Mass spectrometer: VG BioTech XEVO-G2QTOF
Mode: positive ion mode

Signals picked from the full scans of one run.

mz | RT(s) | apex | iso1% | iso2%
180.081 | 177 | 3.8e2 | - | -
158.082 | 177 | 7.1e2 | - | -
182.986 | 177 | 5.0e2 | - | -
128.951 | 177 | 4.2e2 | - | -
158.079 | 177 | 7.1e2 | - | -
154.990 | 177 | 3.6e2 | - | -
158.082 | 178 | 7.5e2 | - | -
186.959 | 178 | 7.1e2 | - | -
169.977 | 178 | 6.7e2 | - | -
154.990 | 179 | 3.5e2 | - | -
261.149 | 179 | 5.4e2 | - | -
261.144 | 179 | 5.9e2 | - | -
179.110 | 179 | 6.6e2 | - | -
182.985 | 179 | 3.5e2 | - | -
127.039 | 180 | 3.9e2 | - | -
169.980 | 180 | 4.1e2 | - | -
307.177 | 180 | 3.8e2 | - | -
169.977 | 181 | 4.7e2 | - | -
188.071 | 181 | 3.8e2 | - | -
341.139 | 182 | 8.2e2 | 23 | -
130.966 | 182 | 5.2e2 | - | -
253.110 | 183 | 3.6e2 | - | -
225.077 | 183 | 6.9e2 | - | -
193.087 | 183 | 9.5e2 | - | -
190.048 | 183 | 3.9e2 | - | -
175.039 | 183 | 6.0e2 | - | -
133.065 | 183 | 4.5e2 | 12 | -
381.144 | 183 | 3.6e2 | - | -
415.168 | 183 | 3.5e2 | - | -
203.131 | 184 | 3.3e2 | - | -
190.052 | 184 | 5.6e2 | - | -
138.129 | 184 | 5.0e2 | - | -
416.165 | 184 | 4.0e2 | - | -
278.168 | 185 | 6.2e2 | - | -
209.058 | 185 | 5.3e2 | - | -
185.123 | 185 | 4.1e2 | - | -
381.138 | 185 | 3.6e2 | - | -
278.173 | 185 | 4.2e2 | - | -
249.087 | 185 | 9.6e2 | 15 | -
415.166 | 185 | 4.3e2 | - | -
235.075 | 185 | 3.7e2 | - | -
161.058 | 185 | 6.7e2 | - | -
502.989 | 185 | 3.8e2 | - | -
189.047 | 186 | 6.0e2 | - | -
184.120 | 186 | 4.4e2 | - | -
239.044 | 186 | 3.6e2 | - | -
249.088 | 186 | 8.7e2 | - | -
253.117 | 186 | 3.3e2 | - | -
174.038 | 186 | 6.4e2 | - | -
371.112 | 186 | 3.6e2 | - | -
422.024 | 186 | 7.9e2 | - | -
189.051 | 186 | 7.2e2 | - | -
368.100 | 186 | 3.5e2 | - | -
190.057 | 187 | 4.0e2 | - | -
131.069 | 187 | 8.1e2 | - | -
449.105 | 187 | 5.7e2 | - | -
162.039 | 187 | 6.0e2 | - | -
239.053 | 187 | 3.6e2 | - | -
370.120 | 187 | 7.1e2 | - | -
502.993 | 187 | 4.0e2 | - | -
131.050 | 188 | 4.3e2 | - | -
169.980 | 189 | 4.7e2 | - | -
138.055 | 189 | 4.0e2 | - | -
182.985 | 189 | 3.4e2 | - | -
186.955 | 190 | 5.2e2 | - | -
369.121 | 190 | 3.9e2 | - | -
465.100 | 190 | 4.5e2 | - | -
130.159 | 190 | 7.3e2 | - | -
208.067 | 190 | 4.7e2 | - | -
293.098 | 190 | 4.3e2 | - | -
166.088 | 190 | 4.0e2 | - | -
295.132 | 191 | 4.6e2 | - | -
116.070 | 191 | 4.0e2 | - | -
465.116 | 191 | 3.6e2 | - | -
611.156 | 191 | 5.3e2 | - | -
465.099 | 191 | 3.3e2 | - | -
449.115 | 191 | 4.4e2 | - | -
1137.276 | 192 | 5.3e2 | - | -
147.046 | 192 | 5.8e2 | - | -
295.125 | 192 | 4.3e2 | - | -
1138.299 | 192 | 8.6e2 | - | -
147.043 | 192 | 7.1e2 | - | -
160.076 | 192 | 3.8e2 | - | -
154.991 | 192 | 3.5e2 | - | -
1138.284 | 192 | 8.3e2 | - | -
128.951 | 192 | 5.0e2 | - | -
110.020 | 193 | 3.3e2 | - | -
128.949 | 193 | 4.7e2 | - | -
130.966 | 194 | 5.8e2 | - | -
186.956 | 194 | 7.5e2 | - | -
369.123 | 194 | 7.6e2 | - | -
307.175 | 194 | 9.2e2 | - | -
307.178 | 194 | 9.1e2 | 19 | -
458.044 | 195 | 4.0e2 | - | -
211.058 | 195 | 7.2e2 | - | -
459.063 | 195 | 3.8e2 | - | -
1139.280 | 195 | 3.5e2 | - | -
427.119 | 195 | 5.6e2 | - | -
208.067 | 195 | 3.9e2 | - | -
175.077 | 195 | 3.3e2 | - | -
458.050 | 195 | 8.5e2 | - | -
211.061 | 195 | 7.1e2 | - | -
137.058 | 195 | 3.9e2 | - | -
193.052 | 195 | 3.7e2 | - | -
243.086 | 195 | 6.3e2 | - | -
459.048 | 196 | 5.2e2 | - | -
243.088 | 196 | 5.1e2 | - | -
182.984 | 196 | 4.0e2 | - | -
422.030 | 196 | 4.3e2 | - | -
863.190 | 196 | 3.8e2 | - | -
351.103 | 196 | 3.8e2 | - | -
156.074 | 196 | 3.6e2 | - | -
459.054 | 196 | 6.1e2 | - | -
193.045 | 196 | 3.5e2 | - | -
141.054 | 196 | 4.3e2 | - | -
450.190 | 196 | 3.9e2 | - | -
307.177 | 197 | 3.4e2 | - | -
353.134 | 197 | 4.9e2 | - | -
648.069 | 197 | 4.8e2 | - | -
598.165 | 197 | 4.2e2 | - | -
516.178 | 197 | 3.9e2 | - | -
1481.443 | 197 | 5.4e2 | 64 | 44
1481.416 | 197 | 7.6e2 | 45 | -
1482.448 | 198 | 4.2e2 | 57 | -
579.175 | 198 | 8.4e2 | - | -
206.066 | 198 | 4.9e2 | - | -
889.295 | 198 | 3.7e2 | - | -
579.163 | 198 | 8.5e2 | - | -
516.188 | 198 | 3.4e2 | 30 | -
110.019 | 198 | 3.9e2 | - | -
169.981 | 198 | 4.4e2 | - | -
169.976 | 199 | 5.0e2 | - | -
369.122 | 199 | 3.9e2 | - | -
649.081 | 199 | 4.2e2 | - | -
597.173 | 199 | 9.7e2 | 28 | -
887.288 | 199 | 4.8e2 | - | -
743.239 | 199 | 5.8e2 | - | -
743.215 | 199 | 5.4e2 | - | -
287.052 | 199 | 4.8e2 | - | -
369.119 | 200 | 5.1e2 | - | -
128.951 | 200 | 3.6e2 | - | -
186.956 | 200 | 7.3e2 | - | -
517.090 | 200 | 3.7e2 | - | -
445.123 | 200 | 3.7e2 | - | -
163.074 | 200 | 5.1e2 | - | -
169.978 | 201 | 5.1e2 | - | -
341.138 | 201 | 3.4e2 | - | -
161.058 | 201 | 8.7e2 | - | -
128.952 | 201 | 5.3e2 | - | -
163.078 | 201 | 3.8e2 | - | -
130.966 | 201 | 5.0e2 | - | -
179.068 | 201 | 4.7e2 | - | -
293.122 | 201 | 4.5e2 | - | -
409.108 | 201 | 4.3e2 | - | -
425.082 | 202 | 6.5e2 | 13 | -
176.042 | 202 | 4.2e2 | - | -
386.117 | 202 | 5.4e2 | - | -
369.119 | 202 | 5.3e2 | - | -
441.041 | 202 | 5.3e2 | - | -
293.116 | 202 | 4.2e2 | - | -
441.057 | 202 | 4.0e2 | - | -
131.049 | 202 | 3.8e2 | - | -
163.074 | 202 | 4.4e2 | - | -
425.095 | 202 | 3.8e2 | - | -
325.113 | 202 | 3.5e2 | - | -
664.107 | 202 | 3.6e2 | - | -
161.062 | 202 | 5.1e2 | - | -
311.127 | 203 | 4.1e2 | - | -
441.045 | 203 | 6.2e2 | - | -
441.054 | 203 | 5.0e2 | - | -
369.112 | 203 | 4.9e2 | - | -
177.056 | 203 | 4.4e2 | - | -
169.975 | 203 | 4.0e2 | - | -
596.158 | 204 | 4.6e2 | - | -
287.054 | 204 | 3.4e2 | - | -
425.080 | 204 | 3.9e2 | - | -
440.042 | 204 | 6.2e2 | - | -
308.113 | 204 | 4.8e2 | - | -
441.037 | 204 | 3.3e2 | - | -
182.986 | 204 | 6.5e2 | - | -
596.176 | 204 | 3.9e2 | - | -
441.048 | 204 | 3.6e2 | - | -
538.186 | 204 | 3.3e2 | - | -
443.091 | 204 | 3.3e2 | - | -
128.951 | 205 | 5.0e2 | - | -
154.992 | 205 | 3.4e2 | - | -
207.138 | 205 | 7.6e2 | - | -
450.194 | 205 | 3.5e2 | - | -
169.977 | 205 | 5.9e2 | - | -
459.057 | 206 | 3.6e2 | - | -
427.128 | 206 | 4.4e2 | - | -
111.022 | 206 | 3.3e2 | - | -
208.069 | 206 | 4.1e2 | - | -
458.051 | 206 | 4.9e2 | - | -
443.086 | 206 | 7.7e2 | - | -
175.112 | 207 | 3.5e2 | - | -
182.064 | 207 | 6.8e2 | 22 | -
182.984 | 207 | 4.8e2 | - | -
169.973 | 207 | 3.5e2 | - | -
148.048 | 207 | 4.4e2 | - | -
